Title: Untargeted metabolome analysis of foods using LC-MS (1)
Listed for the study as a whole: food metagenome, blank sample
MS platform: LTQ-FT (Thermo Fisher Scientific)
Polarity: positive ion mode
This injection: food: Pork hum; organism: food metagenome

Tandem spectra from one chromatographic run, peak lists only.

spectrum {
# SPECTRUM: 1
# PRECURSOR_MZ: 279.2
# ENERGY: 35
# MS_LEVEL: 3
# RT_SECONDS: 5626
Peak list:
mz:261.2 int:100
mz:243.3 int:51
mz:181.2 int:30
mz:209.1 int:30
mz:147.3 int:29
mz:135.2 int:20
mz:182.8 int:18
mz:165.0 int:17
mz:233.3 int:14
mz:163.2 int:14
mz:151.1 int:14
mz:173.1 int:12
mz:149.3 int:12
mz:121.0 int:10
mz:123.2 int:6
mz:153.4 int:6
mz:119.1 int:5
mz:168.8 int:5
mz:177.3 int:4
mz:237.0 int:4
mz:195.2 int:4
mz:109.1 int:4
}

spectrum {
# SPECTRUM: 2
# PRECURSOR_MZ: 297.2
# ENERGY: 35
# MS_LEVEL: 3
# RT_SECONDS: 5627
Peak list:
mz:279.3 int:100
}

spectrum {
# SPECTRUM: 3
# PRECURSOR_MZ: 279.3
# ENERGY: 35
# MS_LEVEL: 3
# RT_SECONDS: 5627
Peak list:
mz:261.2 int:100
mz:151.2 int:69
}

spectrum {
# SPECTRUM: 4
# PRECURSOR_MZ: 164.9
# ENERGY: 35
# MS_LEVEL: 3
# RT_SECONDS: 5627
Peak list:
mz:147.0 int:100
mz:129.0 int:28
mz:128.3 int:6
}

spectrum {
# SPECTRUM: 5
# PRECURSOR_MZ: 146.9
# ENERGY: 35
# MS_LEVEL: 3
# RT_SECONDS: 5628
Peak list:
mz:69.0 int:100
mz:129.0 int:39
mz:110.9 int:37
mz:100.6 int:5
mz:82.5 int:4
}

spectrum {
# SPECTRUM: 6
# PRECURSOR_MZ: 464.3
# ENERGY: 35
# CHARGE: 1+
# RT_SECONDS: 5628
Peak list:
mz:447.3 int:100
mz:446.3 int:90
mz:310.4 int:30
mz:311.4 int:26
mz:293.5 int:5
mz:292.4 int:4
}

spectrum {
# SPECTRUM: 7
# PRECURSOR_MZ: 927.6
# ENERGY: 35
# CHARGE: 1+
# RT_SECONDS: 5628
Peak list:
mz:464.5 int:100
mz:446.4 int:16
mz:463.7 int:9
mz:501.1 int:8
mz:462.3 int:6
mz:310.5 int:2
mz:292.3 int:2
mz:776.4 int:2
}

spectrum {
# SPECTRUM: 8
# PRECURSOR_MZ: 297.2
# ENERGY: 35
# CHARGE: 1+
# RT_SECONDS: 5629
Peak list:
mz:279.2 int:100
mz:261.3 int:5
}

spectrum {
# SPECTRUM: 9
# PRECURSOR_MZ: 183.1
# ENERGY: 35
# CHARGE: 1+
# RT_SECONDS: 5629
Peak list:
mz:164.9 int:100
mz:146.9 int:49
mz:128.9 int:10
}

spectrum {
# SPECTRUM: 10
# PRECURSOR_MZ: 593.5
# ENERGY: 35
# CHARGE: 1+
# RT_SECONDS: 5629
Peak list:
mz:279.3 int:100
mz:575.3 int:71
mz:409.4 int:31
mz:295.5 int:25
mz:413.4 int:20
mz:297.3 int:18
mz:303.3 int:17
mz:438.0 int:13
mz:355.0 int:13
mz:561.2 int:9
mz:477.2 int:9
mz:182.4 int:8
mz:369.3 int:7
mz:449.6 int:7
mz:557.8 int:6
mz:479.4 int:5
mz:172.8 int:5
mz:576.0 int:5
mz:553.0 int:4
mz:281.5 int:4
mz:261.4 int:4
}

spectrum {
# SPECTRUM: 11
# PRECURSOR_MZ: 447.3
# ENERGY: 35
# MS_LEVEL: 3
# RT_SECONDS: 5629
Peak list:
mz:293.4 int:100
mz:292.4 int:15
}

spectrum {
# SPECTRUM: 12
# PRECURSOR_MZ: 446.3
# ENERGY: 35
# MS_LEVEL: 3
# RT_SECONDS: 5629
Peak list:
mz:292.3 int:100
mz:293.4 int:33
}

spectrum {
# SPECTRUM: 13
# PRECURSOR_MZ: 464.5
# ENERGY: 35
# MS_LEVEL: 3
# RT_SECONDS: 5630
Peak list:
mz:446.4 int:100
mz:173.0 int:8
mz:310.4 int:7
mz:211.1 int:5
mz:292.3 int:4
}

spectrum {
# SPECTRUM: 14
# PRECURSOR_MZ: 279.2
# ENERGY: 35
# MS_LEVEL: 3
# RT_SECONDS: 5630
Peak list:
mz:261.3 int:100
mz:243.2 int:35
mz:165.1 int:19
mz:163.1 int:12
mz:233.1 int:8
mz:151.0 int:7
mz:161.1 int:7
mz:181.1 int:6
mz:223.2 int:6
mz:209.2 int:6
mz:251.3 int:5
mz:195.0 int:5
mz:147.1 int:5
mz:173.1 int:4
mz:137.0 int:3
mz:179.1 int:3
mz:133.0 int:3
mz:187.2 int:3
mz:177.2 int:3
mz:167.1 int:3
mz:149.2 int:3
mz:123.1 int:2
}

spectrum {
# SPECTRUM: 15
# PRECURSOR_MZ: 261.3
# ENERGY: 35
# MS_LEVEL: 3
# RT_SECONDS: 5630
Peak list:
mz:243.2 int:100
mz:233.3 int:33
mz:173.2 int:17
mz:145.0 int:8
mz:203.3 int:7
mz:161.2 int:4
mz:80.8 int:3
mz:147.0 int:3
mz:148.9 int:3
mz:205.2 int:3
mz:214.9 int:2
}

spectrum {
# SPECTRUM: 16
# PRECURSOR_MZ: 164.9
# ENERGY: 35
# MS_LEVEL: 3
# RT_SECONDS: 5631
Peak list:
mz:146.9 int:100
mz:128.9 int:25
mz:110.9 int:4
}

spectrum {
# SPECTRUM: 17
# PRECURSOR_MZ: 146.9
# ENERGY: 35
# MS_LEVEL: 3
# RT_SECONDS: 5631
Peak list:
mz:68.8 int:100
mz:128.6 int:16
mz:100.7 int:14
mz:110.9 int:8
mz:129.2 int:5
}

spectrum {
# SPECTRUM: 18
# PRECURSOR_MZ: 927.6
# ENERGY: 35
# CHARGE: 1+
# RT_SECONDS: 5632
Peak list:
mz:464.4 int:100
mz:446.4 int:35
mz:310.5 int:26
mz:292.7 int:7
mz:443.1 int:4
mz:598.5 int:3
mz:845.8 int:3
mz:909.4 int:3
mz:669.5 int:2
mz:384.9 int:2
}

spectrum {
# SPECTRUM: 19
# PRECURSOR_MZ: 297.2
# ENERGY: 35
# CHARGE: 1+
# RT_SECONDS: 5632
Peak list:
mz:279.2 int:100
mz:261.3 int:4
mz:243.2 int:2
}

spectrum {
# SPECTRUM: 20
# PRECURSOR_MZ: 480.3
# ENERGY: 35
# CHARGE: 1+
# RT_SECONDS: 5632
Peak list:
mz:462.3 int:100
mz:339.3 int:33
mz:361.2 int:21
mz:265.4 int:21
mz:444.0 int:20
mz:213.9 int:20
mz:419.3 int:19
mz:403.6 int:18
mz:160.0 int:16
mz:243.8 int:15
mz:449.2 int:11
mz:388.2 int:9
mz:247.3 int:7
mz:225.3 int:7
mz:341.8 int:7
mz:335.5 int:6
mz:279.4 int:6
mz:420.1 int:5
mz:437.3 int:5
mz:444.6 int:4
}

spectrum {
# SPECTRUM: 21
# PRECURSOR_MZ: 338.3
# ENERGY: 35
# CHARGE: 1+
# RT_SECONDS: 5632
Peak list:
mz:261.2 int:100
mz:279.3 int:94
mz:320.4 int:73
mz:238.3 int:65
mz:296.4 int:63
mz:278.4 int:61
mz:177.3 int:29
mz:141.7 int:22
mz:302.5 int:21
mz:195.0 int:20
mz:166.2 int:19
mz:187.2 int:19
mz:243.2 int:16
mz:209.2 int:15
mz:149.0 int:13
mz:179.1 int:10
mz:135.1 int:10
mz:268.0 int:9
mz:154.1 int:9
mz:236.1 int:8
mz:307.4 int:8
mz:205.3 int:7
}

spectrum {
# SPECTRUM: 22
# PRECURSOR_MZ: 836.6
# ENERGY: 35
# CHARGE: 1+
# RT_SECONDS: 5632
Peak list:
mz:777.4 int:100
mz:818.0 int:39
mz:653.5 int:33
mz:818.9 int:26
mz:695.5 int:19
mz:380.3 int:16
mz:547.2 int:15
mz:685.3 int:13
mz:718.7 int:11
mz:782.7 int:11
mz:220.8 int:11
mz:435.3 int:10
mz:562.6 int:9
mz:717.2 int:8
mz:432.5 int:6
mz:648.3 int:6
mz:431.1 int:5
mz:654.6 int:5
mz:544.8 int:4
mz:799.9 int:4
mz:505.5 int:4
mz:456.3 int:3
}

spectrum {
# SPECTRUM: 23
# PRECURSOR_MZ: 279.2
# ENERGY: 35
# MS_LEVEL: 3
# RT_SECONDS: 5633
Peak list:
mz:261.3 int:100
mz:243.3 int:40
mz:209.1 int:14
mz:165.1 int:12
mz:233.3 int:11
mz:147.1 int:11
mz:163.2 int:9
mz:137.0 int:7
mz:167.1 int:7
mz:151.1 int:6
mz:187.0 int:4
mz:123.1 int:4
mz:181.3 int:4
mz:173.1 int:4
mz:135.1 int:4
mz:191.3 int:3
mz:251.3 int:3
mz:219.2 int:3
mz:133.1 int:3
mz:237.1 int:3
mz:159.2 int:2
mz:149.0 int:2
}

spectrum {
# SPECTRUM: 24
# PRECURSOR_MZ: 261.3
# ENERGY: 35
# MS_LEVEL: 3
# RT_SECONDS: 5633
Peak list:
mz:243.2 int:100
mz:187.2 int:25
mz:233.1 int:23
mz:163.1 int:23
mz:175.1 int:15
mz:131.1 int:11
mz:161.1 int:11
mz:133.1 int:7
mz:111.1 int:6
mz:93.1 int:4
mz:145.2 int:3
}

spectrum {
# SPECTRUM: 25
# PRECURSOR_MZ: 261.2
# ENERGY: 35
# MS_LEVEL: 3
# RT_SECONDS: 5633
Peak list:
mz:243.3 int:100
mz:121.0 int:49
mz:133.2 int:48
mz:233.3 int:41
mz:219.4 int:26
mz:95.1 int:24
mz:109.0 int:23
mz:190.3 int:19
mz:105.0 int:4
}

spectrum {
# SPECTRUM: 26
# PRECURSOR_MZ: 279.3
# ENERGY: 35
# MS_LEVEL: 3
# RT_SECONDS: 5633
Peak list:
mz:261.2 int:100
mz:163.0 int:68
mz:195.1 int:67
mz:199.3 int:55
mz:109.0 int:54
mz:223.3 int:41
mz:173.5 int:37
mz:137.0 int:37
mz:135.5 int:33
mz:233.4 int:33
mz:161.0 int:28
mz:177.4 int:28
mz:243.3 int:24
mz:94.9 int:22
mz:217.2 int:17
mz:187.2 int:13
mz:179.1 int:11
mz:121.1 int:10
mz:195.8 int:9
mz:237.5 int:8
}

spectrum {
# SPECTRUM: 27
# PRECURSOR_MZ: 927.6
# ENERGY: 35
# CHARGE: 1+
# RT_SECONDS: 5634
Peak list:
mz:464.2 int:100
mz:446.5 int:28
mz:310.4 int:15
mz:829.9 int:9
mz:292.5 int:8
mz:712.5 int:8
mz:567.0 int:4
mz:785.9 int:4
mz:346.1 int:3
mz:319.0 int:3
mz:759.7 int:3
mz:519.3 int:2
}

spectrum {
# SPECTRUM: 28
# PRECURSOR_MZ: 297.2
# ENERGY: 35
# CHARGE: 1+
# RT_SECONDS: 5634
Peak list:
mz:279.2 int:100
mz:261.1 int:6
}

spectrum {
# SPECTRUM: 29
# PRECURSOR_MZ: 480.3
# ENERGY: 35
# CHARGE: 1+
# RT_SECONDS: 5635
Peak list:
mz:457.0 int:100
mz:462.5 int:69
mz:434.0 int:67
mz:280.5 int:65
mz:381.3 int:53
mz:444.1 int:46
mz:419.2 int:44
mz:350.5 int:40
mz:420.7 int:40
mz:298.1 int:39
mz:480.1 int:27
mz:184.3 int:18
mz:316.1 int:15
mz:299.3 int:14
mz:195.1 int:8
mz:305.5 int:7
mz:339.7 int:7
}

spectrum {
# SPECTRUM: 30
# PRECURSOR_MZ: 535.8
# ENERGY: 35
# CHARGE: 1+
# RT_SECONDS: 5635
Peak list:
mz:353.1 int:100
mz:354.1 int:31
mz:517.1 int:27
mz:235.9 int:25
mz:269.1 int:24
mz:518.7 int:18
mz:422.2 int:18
mz:518.0 int:17
mz:494.2 int:13
mz:324.1 int:12
mz:287.2 int:11
mz:526.1 int:11
mz:227.1 int:11
mz:505.1 int:10
mz:424.0 int:10
mz:363.2 int:8
mz:250.3 int:7
mz:454.1 int:7
mz:226.1 int:6
mz:488.6 int:5
mz:396.2 int:4
mz:316.9 int:4
}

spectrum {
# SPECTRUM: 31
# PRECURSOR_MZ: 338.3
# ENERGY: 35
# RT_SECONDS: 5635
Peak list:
mz:296.4 int:100
mz:320.3 int:94
mz:261.1 int:70
mz:279.4 int:44
mz:278.4 int:39
mz:238.2 int:38
mz:196.1 int:20
mz:154.1 int:15
mz:166.0 int:15
mz:151.9 int:14
mz:137.1 int:13
mz:236.3 int:11
mz:149.2 int:10
mz:243.2 int:10
mz:232.1 int:8
mz:163.3 int:8
mz:302.2 int:6
mz:317.6 int:6
mz:268.6 int:5
mz:165.0 int:5
mz:181.2 int:5
mz:205.2 int:4
}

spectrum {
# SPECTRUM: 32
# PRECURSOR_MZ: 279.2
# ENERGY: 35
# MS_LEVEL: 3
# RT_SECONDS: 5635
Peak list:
mz:261.3 int:100
mz:243.2 int:29
mz:165.1 int:13
mz:163.1 int:12
mz:233.2 int:7
mz:147.0 int:6
mz:173.1 int:4
mz:237.3 int:4
mz:209.1 int:4
mz:223.2 int:4
mz:181.2 int:4
mz:179.2 int:3
mz:161.1 int:3
mz:195.1 int:3
mz:150.9 int:3
mz:187.2 int:3
mz:122.9 int:3
mz:219.1 int:2
mz:251.3 int:2
mz:137.1 int:2
mz:95.1 int:2
}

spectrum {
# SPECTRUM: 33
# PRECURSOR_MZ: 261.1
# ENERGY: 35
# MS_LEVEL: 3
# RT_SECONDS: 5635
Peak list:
mz:243.2 int:100
mz:163.2 int:23
mz:173.1 int:23
mz:189.3 int:21
mz:177.3 int:16
mz:233.5 int:13
mz:149.0 int:11
mz:145.2 int:10
mz:165.1 int:9
mz:153.1 int:8
mz:201.4 int:8
mz:133.0 int:8
mz:131.1 int:6
mz:175.1 int:5
mz:151.2 int:5
mz:193.3 int:4
}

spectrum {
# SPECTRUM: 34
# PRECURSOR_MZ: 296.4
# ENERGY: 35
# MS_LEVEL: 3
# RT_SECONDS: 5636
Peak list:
mz:278.1 int:100
mz:278.7 int:13
mz:250.5 int:12
mz:210.2 int:10
mz:212.2 int:5
mz:108.9 int:4
}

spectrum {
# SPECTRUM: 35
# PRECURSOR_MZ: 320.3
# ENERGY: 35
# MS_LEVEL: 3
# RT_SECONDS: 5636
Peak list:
mz:302.3 int:100
mz:279.2 int:42
mz:320.5 int:37
mz:250.0 int:17
mz:177.0 int:15
mz:109.0 int:11
mz:278.3 int:11
}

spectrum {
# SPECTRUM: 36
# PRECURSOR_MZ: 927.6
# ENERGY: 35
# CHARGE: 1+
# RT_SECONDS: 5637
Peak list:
mz:464.3 int:100
mz:465.3 int:19
mz:746.3 int:17
mz:672.7 int:8
mz:758.2 int:7
mz:910.7 int:6
mz:927.9 int:6
mz:744.4 int:6
mz:808.4 int:5
mz:754.7 int:5
mz:401.5 int:5
mz:809.9 int:5
mz:310.6 int:5
mz:292.4 int:4
mz:769.6 int:4
mz:446.7 int:3
mz:309.8 int:3
}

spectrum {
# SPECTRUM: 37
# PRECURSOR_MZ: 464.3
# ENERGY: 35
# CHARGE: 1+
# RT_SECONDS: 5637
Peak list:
mz:448.2 int:100
mz:312.4 int:14
mz:446.3 int:7
mz:310.4 int:7
mz:311.4 int:5
mz:423.1 int:2
}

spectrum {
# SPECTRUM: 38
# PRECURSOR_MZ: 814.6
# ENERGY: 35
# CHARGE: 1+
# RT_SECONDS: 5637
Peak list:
mz:796.5 int:100
mz:665.8 int:21
mz:637.4 int:21
mz:518.2 int:18
mz:473.9 int:13
mz:464.2 int:11
mz:696.2 int:9
mz:656.3 int:8
mz:383.2 int:5
mz:698.2 int:3
mz:631.5 int:3
mz:795.2 int:2
}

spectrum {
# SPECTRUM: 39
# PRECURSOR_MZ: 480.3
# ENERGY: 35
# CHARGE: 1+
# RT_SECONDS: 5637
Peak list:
mz:462.2 int:100
mz:437.2 int:56
mz:369.3 int:23
mz:449.5 int:19
mz:419.4 int:19
mz:347.1 int:14
mz:302.9 int:13
mz:336.4 int:12
mz:463.2 int:12
mz:451.7 int:11
mz:244.2 int:10
mz:183.8 int:10
mz:173.1 int:10
mz:290.2 int:9
mz:169.0 int:8
mz:331.1 int:7
mz:391.5 int:7
mz:225.9 int:6
mz:450.3 int:5
mz:390.2 int:3
mz:444.7 int:3
}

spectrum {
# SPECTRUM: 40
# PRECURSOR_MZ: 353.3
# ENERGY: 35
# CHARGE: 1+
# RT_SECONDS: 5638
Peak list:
mz:335.3 int:100
mz:249.2 int:2
}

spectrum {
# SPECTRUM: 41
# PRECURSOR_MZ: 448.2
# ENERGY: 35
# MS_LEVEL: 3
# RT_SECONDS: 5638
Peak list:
mz:294.4 int:100
mz:293.3 int:61
mz:292.3 int:34
}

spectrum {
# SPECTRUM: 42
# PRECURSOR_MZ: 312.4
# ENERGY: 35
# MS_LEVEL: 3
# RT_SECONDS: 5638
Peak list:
mz:214.2 int:100
mz:292.6 int:50
mz:95.1 int:27
mz:113.1 int:22
}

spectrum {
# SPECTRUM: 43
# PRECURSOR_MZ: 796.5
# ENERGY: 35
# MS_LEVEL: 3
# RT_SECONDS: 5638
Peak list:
mz:778.6 int:100
mz:530.8 int:45
mz:474.3 int:37
mz:696.6 int:15
mz:518.3 int:12
}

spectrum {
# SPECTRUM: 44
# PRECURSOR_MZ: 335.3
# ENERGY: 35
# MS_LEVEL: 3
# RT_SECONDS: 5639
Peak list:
mz:277.2 int:100
mz:259.2 int:10
mz:317.2 int:6
mz:179.2 int:6
mz:138.8 int:5
mz:183.1 int:4
mz:207.4 int:4
mz:121.0 int:4
mz:161.1 int:4
mz:149.0 int:4
mz:110.0 int:4
mz:151.2 int:4
mz:159.2 int:3
mz:197.1 int:3
}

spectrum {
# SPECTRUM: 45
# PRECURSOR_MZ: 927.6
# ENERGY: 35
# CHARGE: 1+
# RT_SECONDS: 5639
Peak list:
mz:465.4 int:100
mz:464.4 int:97
mz:927.3 int:24
mz:447.1 int:21
mz:311.6 int:18
mz:806.6 int:11
mz:892.5 int:5
mz:687.3 int:5
}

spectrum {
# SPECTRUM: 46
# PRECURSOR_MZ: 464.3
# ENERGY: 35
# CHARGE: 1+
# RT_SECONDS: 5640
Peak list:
mz:448.4 int:100
mz:447.3 int:27
mz:312.5 int:21
mz:311.4 int:15
mz:310.4 int:11
mz:446.3 int:7
}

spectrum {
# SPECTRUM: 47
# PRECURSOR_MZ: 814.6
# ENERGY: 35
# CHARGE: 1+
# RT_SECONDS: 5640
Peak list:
mz:796.5 int:100
mz:795.8 int:13
mz:518.4 int:10
mz:474.0 int:6
mz:778.8 int:5
mz:517.2 int:5
mz:696.6 int:4
mz:473.1 int:3
mz:753.7 int:3
mz:771.7 int:2
mz:678.4 int:2
mz:638.8 int:2
mz:520.6 int:2
mz:331.4 int:2
}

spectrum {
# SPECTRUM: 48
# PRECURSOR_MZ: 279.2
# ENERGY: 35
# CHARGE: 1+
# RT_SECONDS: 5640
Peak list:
mz:261.2 int:100
mz:243.3 int:32
mz:165.2 int:16
mz:209.2 int:11
mz:151.1 int:11
mz:233.2 int:11
mz:163.1 int:9
mz:181.0 int:9
mz:204.8 int:8
mz:221.2 int:7
mz:177.2 int:7
mz:149.1 int:6
mz:137.1 int:6
mz:195.1 int:6
mz:223.2 int:5
mz:95.0 int:5
mz:251.1 int:5
mz:187.1 int:5
mz:179.1 int:5
mz:131.0 int:5
mz:161.0 int:5
mz:173.1 int:4
}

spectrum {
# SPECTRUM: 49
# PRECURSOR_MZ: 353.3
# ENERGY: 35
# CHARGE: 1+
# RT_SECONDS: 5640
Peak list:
mz:335.2 int:100
}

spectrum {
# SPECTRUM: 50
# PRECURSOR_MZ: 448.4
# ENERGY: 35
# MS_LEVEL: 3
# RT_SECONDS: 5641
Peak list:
mz:294.5 int:100
mz:292.3 int:46
mz:293.3 int:44
}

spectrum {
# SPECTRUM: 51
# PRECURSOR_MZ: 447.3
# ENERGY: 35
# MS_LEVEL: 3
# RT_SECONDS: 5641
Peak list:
mz:293.4 int:100
mz:292.6 int:25
mz:294.4 int:20
}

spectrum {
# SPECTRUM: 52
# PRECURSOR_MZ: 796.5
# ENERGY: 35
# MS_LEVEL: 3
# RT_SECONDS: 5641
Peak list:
mz:679.2 int:100
mz:753.6 int:28
mz:583.1 int:21
}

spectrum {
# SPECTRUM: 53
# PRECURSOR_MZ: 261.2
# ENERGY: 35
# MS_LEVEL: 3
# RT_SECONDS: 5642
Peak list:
mz:243.3 int:100
mz:163.0 int:19
mz:149.1 int:17
mz:233.1 int:12
mz:147.3 int:12
mz:121.1 int:9
mz:151.3 int:8
mz:134.9 int:8
mz:175.3 int:7
mz:173.1 int:7
mz:119.1 int:6
mz:81.0 int:5
mz:145.1 int:4
mz:189.3 int:4
mz:93.2 int:4
mz:137.0 int:4
mz:159.0 int:4
mz:214.8 int:3
mz:219.3 int:3
mz:105.2 int:2
mz:176.9 int:2
mz:133.0 int:2
}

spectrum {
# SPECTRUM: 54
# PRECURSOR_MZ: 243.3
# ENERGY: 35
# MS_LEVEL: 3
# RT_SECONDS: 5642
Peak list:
mz:174.7 int:100
mz:159.1 int:80
mz:187.1 int:77
mz:160.8 int:74
mz:91.2 int:51
mz:201.2 int:43
mz:145.2 int:34
mz:94.9 int:30
mz:108.8 int:23
mz:122.9 int:23
mz:173.3 int:19
mz:118.9 int:12
}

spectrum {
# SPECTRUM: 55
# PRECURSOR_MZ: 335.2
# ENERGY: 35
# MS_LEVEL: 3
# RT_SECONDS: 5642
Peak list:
mz:277.3 int:100
mz:317.4 int:14
mz:259.2 int:12
mz:241.2 int:11
mz:157.0 int:8
mz:192.8 int:7
mz:147.1 int:6
mz:107.0 int:6
mz:163.0 int:4
mz:135.2 int:4
mz:231.4 int:4
mz:303.0 int:4
mz:179.1 int:4
mz:109.4 int:3
mz:235.0 int:3
mz:117.1 int:2
mz:151.2 int:2
mz:191.1 int:2
}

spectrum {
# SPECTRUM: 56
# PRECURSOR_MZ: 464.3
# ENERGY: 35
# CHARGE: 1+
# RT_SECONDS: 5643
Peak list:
mz:446.4 int:100
mz:310.4 int:31
mz:292.4 int:5
}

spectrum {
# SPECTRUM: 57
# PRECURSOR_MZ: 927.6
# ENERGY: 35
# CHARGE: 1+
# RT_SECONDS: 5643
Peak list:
mz:927.7 int:100
mz:447.4 int:59
mz:464.8 int:57
mz:465.4 int:46
mz:821.2 int:19
mz:910.7 int:15
}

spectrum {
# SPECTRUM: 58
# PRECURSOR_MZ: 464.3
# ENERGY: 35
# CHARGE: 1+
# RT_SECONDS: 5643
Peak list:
mz:448.4 int:100
mz:447.2 int:47
mz:311.4 int:19
mz:312.5 int:16
mz:310.4 int:10
mz:294.4 int:2
}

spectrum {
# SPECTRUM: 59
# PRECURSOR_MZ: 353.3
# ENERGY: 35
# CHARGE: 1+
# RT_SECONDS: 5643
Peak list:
mz:335.4 int:100
mz:334.8 int:9
mz:311.6 int:7
mz:325.0 int:4
mz:336.4 int:3
mz:123.0 int:3
mz:283.3 int:3
mz:227.1 int:3
mz:293.1 int:2
}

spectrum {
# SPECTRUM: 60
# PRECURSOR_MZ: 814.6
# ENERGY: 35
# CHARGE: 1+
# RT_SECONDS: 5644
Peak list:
mz:796.5 int:100
mz:778.8 int:19
mz:473.3 int:16
mz:771.1 int:4
mz:600.3 int:3
mz:319.7 int:3
}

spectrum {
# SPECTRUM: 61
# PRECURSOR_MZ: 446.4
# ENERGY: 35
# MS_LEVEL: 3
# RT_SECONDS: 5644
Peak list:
mz:292.4 int:100
}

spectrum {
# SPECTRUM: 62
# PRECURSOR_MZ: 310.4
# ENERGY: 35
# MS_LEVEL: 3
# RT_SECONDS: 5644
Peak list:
mz:292.5 int:100
mz:97.0 int:30
mz:266.4 int:29
mz:128.1 int:23
mz:108.9 int:18
mz:100.0 int:17
mz:183.8 int:16
mz:200.1 int:14
mz:214.5 int:7
mz:92.9 int:7
mz:95.1 int:6
mz:242.3 int:5
mz:142.1 int:4
mz:113.9 int:3
mz:137.1 int:3
mz:123.2 int:3
mz:195.9 int:3
}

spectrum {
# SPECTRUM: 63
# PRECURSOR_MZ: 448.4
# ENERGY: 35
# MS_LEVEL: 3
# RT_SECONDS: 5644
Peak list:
mz:294.3 int:100
mz:292.4 int:62
mz:293.4 int:41
mz:205.0 int:4
}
